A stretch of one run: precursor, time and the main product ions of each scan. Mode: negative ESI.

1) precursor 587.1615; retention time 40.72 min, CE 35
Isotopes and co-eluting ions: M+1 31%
m/z | Intensity
:-: | :-:
417.223 | 100
571.350 | 46
545.329 | 43
527.365 | 33
529.350 | 32
373.259 | 26
399.228 | 26
265.201 | 13
241.168 | 7
285.172 | 6

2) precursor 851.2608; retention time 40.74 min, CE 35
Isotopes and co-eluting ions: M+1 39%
m/z | Intensity
:-: | :-:
583.155 | 100
807.194 | 4
806.347 | 4

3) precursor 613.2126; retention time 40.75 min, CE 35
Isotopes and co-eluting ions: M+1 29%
m/z | Intensity
:-: | :-:
405.095 | 100
473.215 | 40
451.293 | 40
433.176 | 14
283.185 | 12
566.995 | 11
443.239 | 10
357.149 | 9
459.229 | 9
444.245 | 7
441.212 | 7
209.020 | 7
445.264 | 6
462.170 | 6

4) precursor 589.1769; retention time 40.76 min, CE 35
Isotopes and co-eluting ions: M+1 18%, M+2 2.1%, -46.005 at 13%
m/z | Intensity
:-: | :-:
417.252 | 100
571.255 | 44
545.285 | 41
529.284 | 36
527.341 | 27
399.154 | 26
373.258 | 23
265.083 | 12
241.141 | 5
285.095 | 3

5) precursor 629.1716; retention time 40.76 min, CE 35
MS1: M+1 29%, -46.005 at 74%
m/z | Intensity
:-: | :-:
413.163 | 100
457.304 | 98
431.257 | 79
611.495 | 40
414.273 | 29
487.260 | 26
458.197 | 22
432.223 | 19
612.415 | 11
291.124 | 11
488.243 | 11
215.064 | 10
608.515 | 9
235.181 | 8

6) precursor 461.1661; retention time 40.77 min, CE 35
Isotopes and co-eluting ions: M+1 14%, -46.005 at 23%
m/z | Intensity
:-: | :-:
415.211 | 100
241.051 | 15
417.319 | 3
373.135 | 3

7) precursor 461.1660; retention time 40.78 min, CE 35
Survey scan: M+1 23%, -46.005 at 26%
m/z | Intensity
:-: | :-:
415.203 | 100
241.091 | 8

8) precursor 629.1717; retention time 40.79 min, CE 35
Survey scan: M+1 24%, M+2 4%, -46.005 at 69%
m/z | Intensity
:-: | :-:
457.303 | 100
431.229 | 97
413.189 | 94
612.286 | 40
458.275 | 33
414.225 | 33
432.200 | 30
611.221 | 29
568.968 | 22
586.285 | 15
487.114 | 13
523.412 | 11
488.278 | 9
215.241 | 8

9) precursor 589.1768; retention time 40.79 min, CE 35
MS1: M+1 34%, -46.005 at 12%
m/z | Intensity
:-: | :-:
417.257 | 100
545.318 | 51
571.303 | 45
399.172 | 30
527.273 | 28
529.385 | 28
373.181 | 24
265.194 | 15
241.060 | 5
553.173 | 4

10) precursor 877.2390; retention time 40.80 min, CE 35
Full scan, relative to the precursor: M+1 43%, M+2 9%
m/z | Intensity
:-: | :-:
715.266 | 100
547.325 | 14
565.305 | 11

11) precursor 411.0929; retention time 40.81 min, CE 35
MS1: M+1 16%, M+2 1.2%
m/z | Intensity
:-: | :-:
322.010 | 100
291.930 | 52
368.182 | 17
241.027 | 16
367.271 | 15
365.677 | 11
257.144 | 8
324.829 | 7
207.033 | 6
370.290 | 5
249.996 | 4
395.996 | 4

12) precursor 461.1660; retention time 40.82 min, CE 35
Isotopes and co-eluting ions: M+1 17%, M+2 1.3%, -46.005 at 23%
m/z | Intensity
:-: | :-:
415.251 | 100
241.028 | 9

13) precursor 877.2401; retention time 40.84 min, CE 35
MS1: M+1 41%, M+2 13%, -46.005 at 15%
m/z | Intensity
:-: | :-:
715.288 | 100
547.337 | 14
565.321 | 8

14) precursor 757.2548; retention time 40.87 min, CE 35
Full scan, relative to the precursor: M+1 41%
m/z | Intensity
:-: | :-:
713.335 | 100
711.301 | 76
580.462 | 54
739.441 | 48
723.348 | 42
670.973 | 38
579.311 | 30
681.642 | 30
589.205 | 28
251.139 | 24
669.178 | 23
488.233 | 19
597.283 | 19
461.149 | 18

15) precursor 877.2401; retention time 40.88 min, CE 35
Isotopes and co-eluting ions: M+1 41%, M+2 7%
m/z | Intensity
:-: | :-:
715.282 | 100
547.258 | 15
565.282 | 11

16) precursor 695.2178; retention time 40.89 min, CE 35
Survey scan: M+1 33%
m/z | Intensity
:-: | :-:
339.211 | 100
327.242 | 86
309.214 | 35
324.238 | 24
651.482 | 19
677.494 | 8
312.128 | 8
357.197 | 7
676.862 | 6
575.333 | 5
650.736 | 4
607.108 | 4
353.236 | 4
294.133 | 3

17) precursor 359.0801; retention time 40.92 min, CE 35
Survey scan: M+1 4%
m/z | Intensity
:-: | :-:
205.175 | 100
315.207 | 36
139.104 | 33
279.186 | 19
249.100 | 14
235.100 | 11
136.997 | 9
341.241 | 6
121.975 | 6
248.115 | 5
187.103 | 4
168.115 | 4
177.140 | 4
124.002 | 3

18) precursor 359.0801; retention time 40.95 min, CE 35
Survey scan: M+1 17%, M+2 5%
m/z | Intensity
:-: | :-:
205.072 | 100
315.118 | 34
139.012 | 30
279.132 | 20
249.072 | 12
235.137 | 8
341.204 | 7
248.262 | 7
137.032 | 6
122.023 | 5
187.104 | 5
177.225 | 4
168.149 | 4

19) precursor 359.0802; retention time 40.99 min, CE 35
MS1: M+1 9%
m/z | Intensity
:-: | :-:
205.073 | 100
315.115 | 34
139.068 | 26
279.172 | 20
249.107 | 9
136.930 | 8
235.061 | 8
187.079 | 6
248.146 | 5
341.128 | 5
168.125 | 4
122.027 | 4

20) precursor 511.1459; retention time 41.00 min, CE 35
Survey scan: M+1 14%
m/z | Intensity
:-: | :-:
467.331 | 100
464.332 | 89
465.300 | 81
312.197 | 53
493.303 | 48
311.218 | 32
349.251 | 25
335.087 | 25
348.283 | 25
450.116 | 23
492.310 | 23
425.328 | 18
463.393 | 14
347.144 | 14

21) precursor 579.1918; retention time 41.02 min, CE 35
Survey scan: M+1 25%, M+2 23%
m/z | Intensity
:-: | :-:
371.240 | 100
383.225 | 74
532.805 | 46
531.240 | 21
381.444 | 19
345.158 | 15
561.365 | 14
375.183 | 11
535.501 | 8
341.192 | 7
533.518 | 7
427.253 | 6
543.381 | 6
505.477 | 5

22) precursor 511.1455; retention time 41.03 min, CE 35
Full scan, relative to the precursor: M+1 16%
m/z | Intensity
:-: | :-:
467.271 | 100
465.242 | 100
312.133 | 93
464.293 | 58
493.344 | 46
425.244 | 36
311.270 | 36
492.699 | 35
399.252 | 22
331.035 | 18
449.268 | 17
347.686 | 16
491.111 | 15
313.196 | 15

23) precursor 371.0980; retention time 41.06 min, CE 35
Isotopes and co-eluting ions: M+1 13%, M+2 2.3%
m/z | Intensity
:-: | :-:
249.040 | 100
209.148 | 19
231.131 | 6
353.225 | 4

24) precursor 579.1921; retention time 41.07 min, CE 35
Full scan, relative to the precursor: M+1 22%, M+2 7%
m/z | Intensity
:-: | :-:
372.206 | 100
533.959 | 72
371.125 | 30
381.470 | 14
532.788 | 13
562.471 | 10
384.278 | 10
376.039 | 7
505.602 | 6
492.148 | 6
535.442 | 5
346.248 | 4
420.445 | 4
500.503 | 4

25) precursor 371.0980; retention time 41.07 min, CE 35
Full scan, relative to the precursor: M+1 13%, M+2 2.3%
m/z | Intensity
:-: | :-:
249.103 | 100
250.083 | 50
209.069 | 13
210.076 | 9
231.116 | 5

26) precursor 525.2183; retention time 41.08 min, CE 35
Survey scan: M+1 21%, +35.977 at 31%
m/z | Intensity
:-: | :-:
481.208 | 100
507.478 | 94
349.115 | 62
463.124 | 44
417.164 | 35
375.410 | 30
393.200 | 29
397.361 | 28
479.248 | 22
251.183 | 19
495.117 | 19
199.011 | 19
292.975 | 19
444.829 | 18

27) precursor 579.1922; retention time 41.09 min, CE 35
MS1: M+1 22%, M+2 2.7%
m/z | Intensity
:-: | :-:
371.200 | 100
532.972 | 34
532.055 | 7

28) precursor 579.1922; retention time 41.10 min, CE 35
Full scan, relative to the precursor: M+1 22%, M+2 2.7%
m/z | Intensity
:-: | :-:
372.238 | 100
533.876 | 59
371.239 | 41
532.728 | 10
399.438 | 10
384.200 | 8
382.314 | 6
383.225 | 5
381.270 | 5
210.082 | 4

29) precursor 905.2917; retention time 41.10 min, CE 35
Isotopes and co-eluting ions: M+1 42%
m/z | Intensity
:-: | :-:
371.206 | 100
860.824 | 6
719.289 | 6
527.358 | 4
886.219 | 3
537.316 | 3
532.507 | 3

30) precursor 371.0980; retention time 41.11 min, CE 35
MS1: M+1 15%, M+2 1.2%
m/z | Intensity
:-: | :-:
249.082 | 100
250.070 | 48
209.052 | 14
210.070 | 14
231.075 | 6

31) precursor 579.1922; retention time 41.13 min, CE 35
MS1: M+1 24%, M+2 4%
m/z | Intensity
:-: | :-:
372.244 | 100
533.833 | 73
371.129 | 65
532.971 | 17
381.340 | 12
399.318 | 7
383.246 | 4
505.355 | 4
384.322 | 4
210.103 | 3

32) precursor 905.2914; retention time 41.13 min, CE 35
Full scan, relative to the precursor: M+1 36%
m/z | Intensity
:-: | :-:
371.215 | 100
537.218 | 5
531.264 | 5
823.482 | 4

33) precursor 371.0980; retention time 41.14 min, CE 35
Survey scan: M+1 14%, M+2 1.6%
m/z | Intensity
:-: | :-:
249.075 | 100
250.174 | 52
209.079 | 17
210.165 | 15
231.161 | 6
354.178 | 4
353.141 | 3

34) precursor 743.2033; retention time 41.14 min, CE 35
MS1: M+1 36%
m/z | Intensity
:-: | :-:
371.115 | 100
249.074 | 7
724.287 | 7
699.362 | 5
535.228 | 4

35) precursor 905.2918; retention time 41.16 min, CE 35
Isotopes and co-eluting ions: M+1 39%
m/z | Intensity
:-: | :-:
371.190 | 100
537.362 | 15
860.625 | 6

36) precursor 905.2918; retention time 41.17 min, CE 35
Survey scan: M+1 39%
m/z | Intensity
:-: | :-:
371.191 | 100
537.339 | 4
887.545 | 3

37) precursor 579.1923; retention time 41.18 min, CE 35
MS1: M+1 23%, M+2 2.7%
m/z | Intensity
:-: | :-:
537.199 | 100
373.231 | 79
563.461 | 70
507.424 | 61
545.416 | 60
535.130 | 52
495.400 | 45
419.244 | 44
382.116 | 39
413.242 | 39
372.181 | 32
177.107 | 31
383.273 | 31
371.173 | 29

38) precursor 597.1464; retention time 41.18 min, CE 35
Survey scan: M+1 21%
m/z | Intensity
:-: | :-:
429.184 | 100
447.282 | 60
565.271 | 10
315.192 | 4
461.219 | 3

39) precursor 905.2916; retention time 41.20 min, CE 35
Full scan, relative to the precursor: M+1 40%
m/z | Intensity
:-: | :-:
371.146 | 100
537.355 | 12
372.021 | 5
861.457 | 3

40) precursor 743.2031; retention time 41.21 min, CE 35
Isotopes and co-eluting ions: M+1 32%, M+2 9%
m/z | Intensity
:-: | :-:
371.109 | 100
249.214 | 13
699.301 | 4
725.440 | 3

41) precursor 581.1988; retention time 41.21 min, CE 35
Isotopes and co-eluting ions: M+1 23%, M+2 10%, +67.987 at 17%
m/z | Intensity
:-: | :-:
419.206 | 100
563.253 | 77
507.438 | 66
545.294 | 51
372.436 | 50
413.244 | 46
223.087 | 44
535.111 | 43
373.199 | 40
401.330 | 37
537.247 | 31
549.520 | 28
534.003 | 28
431.305 | 26

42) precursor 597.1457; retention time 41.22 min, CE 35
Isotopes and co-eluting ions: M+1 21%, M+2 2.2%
m/z | Intensity
:-: | :-:
429.244 | 100
447.236 | 59
565.295 | 12
315.180 | 5

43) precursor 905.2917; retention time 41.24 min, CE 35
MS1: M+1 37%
m/z | Intensity
:-: | :-:
371.135 | 100
537.279 | 9
372.186 | 5
538.133 | 3
712.532 | 3

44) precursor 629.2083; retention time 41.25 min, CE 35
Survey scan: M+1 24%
m/z | Intensity
:-: | :-:
457.218 | 100
611.259 | 12
569.305 | 4

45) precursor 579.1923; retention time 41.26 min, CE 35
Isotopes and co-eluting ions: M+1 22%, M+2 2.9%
m/z | Intensity
:-: | :-:
563.422 | 100
419.223 | 93
537.283 | 78
443.285 | 57
309.167 | 54
545.328 | 47
371.186 | 41
535.208 | 30
561.390 | 24
507.597 | 23
372.319 | 23
373.241 | 23
566.320 | 23
413.241 | 21

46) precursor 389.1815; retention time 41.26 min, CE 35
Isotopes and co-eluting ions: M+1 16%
m/z | Intensity
:-: | :-:
345.262 | 100
327.254 | 42
161.000 | 23
371.232 | 12
158.949 | 6
281.111 | 6
183.094 | 5
112.909 | 5
227.176 | 3

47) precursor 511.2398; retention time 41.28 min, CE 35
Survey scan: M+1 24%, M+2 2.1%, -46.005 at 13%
m/z | Intensity
:-: | :-:
465.272 | 100
467.272 | 3

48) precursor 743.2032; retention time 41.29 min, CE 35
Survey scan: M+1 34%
m/z | Intensity
:-: | :-:
372.115 | 100
371.117 | 91
700.476 | 12
726.407 | 11
570.936 | 11
249.058 | 10
696.270 | 8
250.125 | 8
701.686 | 8
548.317 | 7
508.181 | 6
672.222 | 6
698.093 | 6
511.363 | 6

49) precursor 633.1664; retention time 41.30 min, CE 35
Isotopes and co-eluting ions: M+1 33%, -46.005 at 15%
m/z | Intensity
:-: | :-:
589.387 | 100
587.192 | 25
444.482 | 12
614.445 | 12
615.359 | 7
433.196 | 6
470.679 | 5
588.206 | 5
586.168 | 4
515.345 | 4
545.469 | 4
471.304 | 4
460.375 | 3
558.157 | 3

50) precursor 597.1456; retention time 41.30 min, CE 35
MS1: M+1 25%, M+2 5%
m/z | Intensity
:-: | :-:
429.184 | 100
447.263 | 61
565.215 | 14
315.238 | 5
461.241 | 4

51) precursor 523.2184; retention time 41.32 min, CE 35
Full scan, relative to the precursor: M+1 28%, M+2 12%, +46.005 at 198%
m/z | Intensity
:-: | :-:
361.200 | 100
505.233 | 3

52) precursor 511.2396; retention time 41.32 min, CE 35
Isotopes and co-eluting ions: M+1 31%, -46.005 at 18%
m/z | Intensity
:-: | :-:
465.290 | 100
467.306 | 3

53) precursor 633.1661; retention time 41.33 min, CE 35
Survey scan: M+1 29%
m/z | Intensity
:-: | :-:
589.233 | 100
587.148 | 24
615.208 | 8
460.157 | 7
586.381 | 6
471.061 | 4
309.296 | 3
552.372 | 3
554.532 | 3
487.371 | 3

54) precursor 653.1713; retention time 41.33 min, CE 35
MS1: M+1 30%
m/z | Intensity
:-: | :-:
413.156 | 100
523.273 | 84
491.149 | 37
531.163 | 35
361.233 | 34
481.171 | 31
609.408 | 20
529.209 | 19
635.289 | 17
455.361 | 15
289.016 | 15
404.284 | 14
477.227 | 12
593.553 | 11

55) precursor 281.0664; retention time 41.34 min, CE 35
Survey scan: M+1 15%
m/z | Intensity
:-: | :-:
193.038 | 100
237.158 | 3

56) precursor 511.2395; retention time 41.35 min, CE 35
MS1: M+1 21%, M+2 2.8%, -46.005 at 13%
m/z | Intensity
:-: | :-:
465.320 | 100
464.319 | 3

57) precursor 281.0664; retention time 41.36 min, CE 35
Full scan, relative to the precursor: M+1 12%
m/z | Intensity
:-: | :-:
193.100 | 100
237.206 | 4

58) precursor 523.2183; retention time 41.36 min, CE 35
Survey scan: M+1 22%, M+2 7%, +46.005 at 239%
m/z | Intensity
:-: | :-:
361.276 | 100

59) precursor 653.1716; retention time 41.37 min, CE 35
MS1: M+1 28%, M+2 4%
m/z | Intensity
:-: | :-:
413.203 | 100
523.451 | 67
491.241 | 51
481.242 | 34
522.743 | 32
361.306 | 31
609.418 | 30
371.366 | 25
635.399 | 23
455.158 | 19
565.589 | 16
567.159 | 14
531.538 | 12
529.252 | 9

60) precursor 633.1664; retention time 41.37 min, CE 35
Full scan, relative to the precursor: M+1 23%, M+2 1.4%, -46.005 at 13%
m/z | Intensity
:-: | :-:
589.329 | 100
587.204 | 9
309.228 | 6
615.337 | 5
433.207 | 5
445.323 | 3

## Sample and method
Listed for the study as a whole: Petroselinum crispum, blank sample
MS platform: LTQ-FT (Thermo Fisher Scientific)
Sample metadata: organism: Petroselinum crispum; cultivar: Paramount; tissue: root
Dataset: LC-MS analysis of parsley
